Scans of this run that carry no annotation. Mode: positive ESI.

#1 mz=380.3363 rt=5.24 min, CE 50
high [> 20 %]: 62.020 69.301 127.728 149.407

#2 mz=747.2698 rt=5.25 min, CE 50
high [> 20 %]: 497.142 498.154 557.162 616.176
mid [5–20 %]: 151.917 285.158 483.128
low [≤ 5 %]: 106.137

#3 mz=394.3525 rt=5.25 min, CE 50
high [> 20 %]: 239.739 279.296 343.065 394.347

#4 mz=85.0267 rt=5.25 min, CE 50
high [> 20 %]: 85.028
mid [5–20 %]: 54.114 59.851 65.557 66.715 67.568

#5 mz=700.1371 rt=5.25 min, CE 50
high [> 20 %]: 75.046 89.440 94.362 98.318 114.175 118.661 134.383 202.658 270.417 510.554

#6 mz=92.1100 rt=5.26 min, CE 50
high [> 20 %]: 46.064 47.053 68.891 92.110

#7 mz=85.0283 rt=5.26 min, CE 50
high [> 20 %]: 85.028
mid [5–20 %]: 82.050

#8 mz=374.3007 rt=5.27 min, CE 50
high [> 20 %]: 58.051 74.341 81.333 108.016 274.454 364.596

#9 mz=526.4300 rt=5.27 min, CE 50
high [> 20 %]: 60.986 66.730 89.060 132.321

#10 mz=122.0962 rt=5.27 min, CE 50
high [> 20 %]: 122.096
mid [5–20 %]: 71.015 81.045 94.026

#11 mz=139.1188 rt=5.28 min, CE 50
high [> 20 %]: 92.110
mid [5–20 %]: 47.053 121.040 139.122
low [≤ 5 %]: 44.049 46.064 74.087

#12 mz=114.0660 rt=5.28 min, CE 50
high [> 20 %]: 44.049 114.066
mid [5–20 %]: 78.007 86.072

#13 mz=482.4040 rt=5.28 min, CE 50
high [> 20 %]: 84.078 89.060 133.085 359.703

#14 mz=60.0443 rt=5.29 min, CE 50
high [> 20 %]: 43.018 60.044
low [≤ 5 %]: 42.034

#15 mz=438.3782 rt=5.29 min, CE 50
high [> 20 %]: 61.653 89.059 105.660 167.724 191.397 204.215 218.109

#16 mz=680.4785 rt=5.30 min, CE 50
high [> 20 %]: 211.822 228.429 340.088 400.713

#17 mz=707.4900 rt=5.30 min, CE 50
high [> 20 %]: 85.701 106.011 113.271 116.267 271.611 356.795

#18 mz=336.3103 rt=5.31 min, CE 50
high [> 20 %]: 55.807 73.464 100.913 102.146 206.800 249.045 285.466

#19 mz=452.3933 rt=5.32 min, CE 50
high [> 20 %]: 53.799 66.150 70.252 79.093 79.727 84.307 89.059 148.561 187.491 341.899

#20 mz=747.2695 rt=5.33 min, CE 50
high [> 20 %]: 109.943 203.986 361.879 497.140 498.150 557.164 616.177 735.837

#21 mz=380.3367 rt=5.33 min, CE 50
high [> 20 %]: 55.558 64.105 89.454 104.400 217.650 325.360

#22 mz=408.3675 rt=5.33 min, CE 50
high [> 20 %]: 109.979 113.657 128.604 130.022 260.184 363.588

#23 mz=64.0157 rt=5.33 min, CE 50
high [> 20 %]: 41.936 48.224 57.639

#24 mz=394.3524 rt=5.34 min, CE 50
high [> 20 %]: 70.066 210.114 240.941 313.757

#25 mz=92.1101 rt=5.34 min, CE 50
high [> 20 %]: 44.049 47.053 74.087 92.110
mid [5–20 %]: 52.018

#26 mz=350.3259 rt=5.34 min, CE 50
high [> 20 %]: 52.146 93.321 106.561

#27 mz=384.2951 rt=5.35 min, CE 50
high [> 20 %]: 59.049 100.884 163.158 213.924 381.749

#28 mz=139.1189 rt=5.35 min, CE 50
high [> 20 %]: 92.110
mid [5–20 %]: 47.053 74.087 139.122
low [≤ 5 %]: 44.049 121.039

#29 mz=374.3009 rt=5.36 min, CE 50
high [> 20 %]: 53.889 57.589 60.085 64.201 77.185 94.298 150.171

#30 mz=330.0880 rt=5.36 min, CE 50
high [> 20 %]: 58.539 69.497 75.564 95.958 225.544 322.160

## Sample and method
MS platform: Thermo Orbitrap Exploris 240
Sample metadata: run type: pooled QC; material: Red blood cells; chromatography: HILIC; Atlantis Premier BEH Z-HILIC (100 x 2.1mm, 1.7um)
Title: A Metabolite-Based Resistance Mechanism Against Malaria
